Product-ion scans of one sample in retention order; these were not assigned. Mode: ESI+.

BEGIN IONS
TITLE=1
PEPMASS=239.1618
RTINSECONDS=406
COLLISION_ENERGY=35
239.1622 100
224.7893 18
189.9993 18
112.0990 19
73.0473 18
67.9638 20
67.0545 20
END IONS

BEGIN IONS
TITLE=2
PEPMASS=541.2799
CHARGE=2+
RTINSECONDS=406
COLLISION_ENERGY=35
836.4266 5
835.4160 17
722.3719 5
721.3748 10
634.3427 8
541.2815 50
533.2941 12
532.7756 17
532.2767 23
523.2724 8
482.2535 7
481.7524 13
420.2098 28
414.2367 5
363.1887 7
361.1889 6
301.1516 7
285.1205 7
262.1196 11
247.1449 44
245.0921 4
235.0932 9
220.1536 7
219.1499 66
217.0822 7
202.0824 10
186.1242 28
129.1027 44
121.0844 8
120.0812 100
120.0660 16
87.0555 11
86.0967 12
84.0811 14
74.0603 10
72.0811 84
END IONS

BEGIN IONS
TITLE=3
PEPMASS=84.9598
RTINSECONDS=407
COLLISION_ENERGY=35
81.1734 96
75.3831 93
74.6834 97
70.7069 100
65.8559 95
63.9740 94
63.8884 95
57.3150 93
53.1140 98
END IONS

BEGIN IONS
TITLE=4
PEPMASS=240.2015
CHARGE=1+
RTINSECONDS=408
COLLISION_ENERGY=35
240.2023 100
230.8513 48
153.0589 48
108.6820 45
81.7318 57
50.5031 52
END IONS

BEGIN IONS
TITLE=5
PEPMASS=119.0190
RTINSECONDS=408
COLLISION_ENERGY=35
113.4253 91
84.9443 95
84.9318 100
82.8256 81
72.0808 99
END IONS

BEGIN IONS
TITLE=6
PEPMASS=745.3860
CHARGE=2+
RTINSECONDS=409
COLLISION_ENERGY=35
1201.0697 16
1185.2993 15
967.0054 14
931.9022 14
913.3767 16
818.6091 15
745.3884 100
693.3659 42
625.6384 16
506.6829 19
275.6276 15
254.6395 14
247.1449 70
219.1497 100
217.0823 28
173.5593 35
173.5513 37
173.5309 32
173.5230 29
173.5145 20
173.5063 17
166.1272 16
151.6304 15
150.3850 17
129.1029 18
120.0812 100
106.0547 15
105.7940 14
104.5958 16
101.0712 21
100.9488 17
86.0967 48
76.1997 14
72.0810 21
71.9496 15
68.7516 13
END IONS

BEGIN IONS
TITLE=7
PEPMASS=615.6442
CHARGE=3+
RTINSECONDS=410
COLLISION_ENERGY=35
1770.2941 22
1676.2573 22
1664.3710 24
1360.9023 24
960.6127 21
953.8694 19
884.9564 21
806.4153 30
656.8500 24
610.6387 19
609.9725 33
609.6395 51
609.3036 22
508.7680 19
433.1096 18
418.3708 19
418.3289 20
392.4138 21
301.5386 20
252.3286 23
173.5366 63
150.0076 18
149.9992 28
149.9820 26
149.9733 26
144.0036 19
117.4456 18
111.9354 19
97.5967 19
89.2236 19
86.0968 100
78.6216 17
73.4245 20
70.2304 17
69.9486 20
54.2182 20
END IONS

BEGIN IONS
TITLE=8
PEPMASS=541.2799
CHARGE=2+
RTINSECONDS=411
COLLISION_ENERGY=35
904.4477 24
582.6592 22
541.2832 34
532.2809 26
475.3755 23
247.1445 26
219.1499 79
193.6247 23
187.1353 22
186.1241 37
173.5357 56
152.5756 23
143.1401 20
129.1025 59
124.0845 22
121.7530 23
120.0811 96
97.0079 20
92.0251 19
86.7662 25
77.5207 23
72.0812 100
69.3060 24
67.1840 21
56.4245 22
52.1229 23
50.5796 22
END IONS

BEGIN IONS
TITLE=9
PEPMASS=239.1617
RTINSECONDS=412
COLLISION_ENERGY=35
239.1624 100
222.1941 21
130.9429 22
130.9182 23
93.1213 24
91.0575 29
END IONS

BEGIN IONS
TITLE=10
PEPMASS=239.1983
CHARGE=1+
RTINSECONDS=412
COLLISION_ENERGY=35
239.1989 100
124.9325 8
116.1263 7
77.9515 8
66.0874 7
END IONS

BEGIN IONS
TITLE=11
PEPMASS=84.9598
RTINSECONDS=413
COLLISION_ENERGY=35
75.0096 94
69.9436 100
67.9497 79
59.9971 91
END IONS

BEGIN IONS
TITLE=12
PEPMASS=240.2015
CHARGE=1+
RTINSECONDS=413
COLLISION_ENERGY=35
240.2020 100
207.6462 53
168.6310 50
125.7020 50
114.2526 51
110.1712 50
100.6731 48
80.7913 61
54.5381 63
53.7210 53
53.6437 44
52.1087 54
END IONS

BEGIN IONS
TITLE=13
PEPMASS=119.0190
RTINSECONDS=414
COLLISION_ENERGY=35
98.7174 74
91.0545 76
88.9939 71
84.8457 89
77.5132 72
76.8340 71
69.0702 100
67.3284 71
65.4031 72
END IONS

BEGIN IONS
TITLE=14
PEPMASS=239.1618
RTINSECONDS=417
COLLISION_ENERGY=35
239.1625 100
165.7990 24
157.8038 24
150.8348 29
150.1622 25
131.8756 23
83.0514 23
73.0470 23
57.0700 32
56.9140 27
END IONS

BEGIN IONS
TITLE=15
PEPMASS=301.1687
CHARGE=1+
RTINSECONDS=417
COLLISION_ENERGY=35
301.1698 100
149.9976 49
149.9801 38
149.9712 46
93.9374 34
93.0741 33
84.9600 90
70.9807 45
52.9748 35
END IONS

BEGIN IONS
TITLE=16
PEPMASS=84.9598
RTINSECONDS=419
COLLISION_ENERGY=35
75.8494 100
72.4307 85
END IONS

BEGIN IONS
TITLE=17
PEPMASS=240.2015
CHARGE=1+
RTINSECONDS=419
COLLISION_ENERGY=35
240.2029 17
222.0865 19
220.9625 12
214.8429 14
209.0549 22
165.0278 17
155.8307 14
154.8326 14
127.0129 100
124.8303 14
120.9738 14
52.9272 14
END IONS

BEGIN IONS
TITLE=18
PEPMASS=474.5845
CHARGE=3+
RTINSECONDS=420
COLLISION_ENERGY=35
660.3492 12
659.3493 18
604.3427 23
603.8388 73
603.3380 94
594.8321 8
594.3350 8
589.3134 14
588.3137 34
489.2402 7
468.9173 7
460.2709 10
459.2693 63
434.2413 9
368.2068 11
360.2006 18
274.1043 11
217.0827 80
189.0876 96
187.1449 10
177.1025 12
171.0770 29
154.0503 33
144.0660 10
130.1062 7
129.1027 100
126.0554 47
120.0813 23
102.0554 25
98.0604 8
86.0968 35
84.0812 67
84.0448 26
72.0810 9
70.0656 12
60.0447 35
END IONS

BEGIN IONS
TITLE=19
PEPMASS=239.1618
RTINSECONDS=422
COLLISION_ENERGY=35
239.1625 100
95.9802 23
95.9002 24
73.0472 31
61.9259 23
END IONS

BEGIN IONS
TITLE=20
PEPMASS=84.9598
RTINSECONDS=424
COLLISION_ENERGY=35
83.3421 81
81.9566 80
76.9274 76
71.7891 100
69.9040 78
63.7773 74
57.7707 75
56.1007 79
54.1503 84
END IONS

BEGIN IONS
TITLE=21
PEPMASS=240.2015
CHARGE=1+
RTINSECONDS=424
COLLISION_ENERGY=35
225.0122 68
222.8824 66
222.0078 73
181.0598 100
127.0129 71
68.9604 63
END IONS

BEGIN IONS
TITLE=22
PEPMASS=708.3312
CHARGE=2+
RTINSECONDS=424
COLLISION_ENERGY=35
708.3351 100
699.8246 19
617.1854 12
402.2154 17
401.5487 12
374.0593 11
321.2523 14
219.8841 10
183.9502 14
176.7542 11
162.7482 11
156.0774 62
146.1414 11
120.0812 19
110.0717 28
104.7559 13
103.8557 11
102.1058 11
101.0712 18
91.7326 12
89.5875 11
86.0967 51
84.0446 20
71.2497 11
64.6269 11
52.1075 10
50.1663 10
END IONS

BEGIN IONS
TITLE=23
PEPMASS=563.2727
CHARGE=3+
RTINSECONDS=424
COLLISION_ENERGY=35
1620.1600 8
749.3472 12
722.8741 19
722.3743 21
666.8324 13
666.3331 35
665.8317 71
656.8267 8
612.2916 8
610.2930 9
609.7921 33
609.2900 61
600.7827 11
600.2848 10
544.7680 13
535.7620 21
482.2518 18
481.9181 8
480.7464 13
480.2459 38
471.2454 10
431.7209 9
358.1621 38
245.0776 97
243.1348 14
217.0826 63
215.1399 9
199.1808 18
183.1498 18
181.0611 16
156.0771 15
110.0716 15
102.0553 12
86.0969 100
84.0447 13
70.0655 44
END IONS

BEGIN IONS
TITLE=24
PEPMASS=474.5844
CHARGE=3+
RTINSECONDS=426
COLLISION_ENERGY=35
617.2208 25
604.3392 37
603.8381 58
603.3393 100
588.3116 32
459.2695 59
217.0826 67
189.0871 62
186.1514 20
148.3167 22
129.1025 72
126.0554 42
114.9121 21
113.3235 21
112.5724 21
86.0967 79
84.7469 20
84.0811 58
84.0448 20
78.9342 22
62.6786 19
60.0448 20
57.2834 21
51.3366 19
END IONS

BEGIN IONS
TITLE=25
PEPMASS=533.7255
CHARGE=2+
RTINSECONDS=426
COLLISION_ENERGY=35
638.1362 17
537.1186 18
251.2291 15
196.5009 15
180.5230 16
166.0869 67
120.0939 16
120.0810 67
118.9896 15
79.1021 15
72.0812 100
70.0343 15
69.3223 13
59.4935 18
END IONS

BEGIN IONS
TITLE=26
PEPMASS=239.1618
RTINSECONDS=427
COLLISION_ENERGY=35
239.1623 100
204.7795 22
50.9977 22
END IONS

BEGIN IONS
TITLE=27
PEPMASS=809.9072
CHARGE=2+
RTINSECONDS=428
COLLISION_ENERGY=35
1560.1282 47
1114.1176 45
736.4993 42
636.2463 42
617.2167 43
409.6720 38
372.2282 41
303.3627 37
298.4712 40
249.1245 100
242.5157 37
194.0320 37
166.2340 38
161.3831 36
131.3586 38
128.1867 35
102.5687 32
72.0811 49
57.1482 36
55.3333 35
53.3957 32
END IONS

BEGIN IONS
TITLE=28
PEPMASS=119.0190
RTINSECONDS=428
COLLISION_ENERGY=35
91.0546 100
89.0384 79
72.0807 79
69.0700 91
59.0721 85
END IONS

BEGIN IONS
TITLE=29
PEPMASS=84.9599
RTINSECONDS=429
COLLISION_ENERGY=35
83.1970 87
76.7997 100
76.0725 89
74.4809 95
72.0396 83
63.6976 82
58.8955 82
END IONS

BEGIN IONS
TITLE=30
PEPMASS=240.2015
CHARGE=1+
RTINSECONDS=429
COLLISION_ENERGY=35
240.2027 70
191.5392 30
173.5482 100
164.8059 35
109.8208 33
100.2861 35
78.4465 35
67.2278 35
60.0057 29
50.7430 30
END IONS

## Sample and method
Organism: Vibrio cholerae
MS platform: Thermo Fusion Orbitrap
Method: rp pos
Material: bacterial cells
Strain: N16961 background
Sample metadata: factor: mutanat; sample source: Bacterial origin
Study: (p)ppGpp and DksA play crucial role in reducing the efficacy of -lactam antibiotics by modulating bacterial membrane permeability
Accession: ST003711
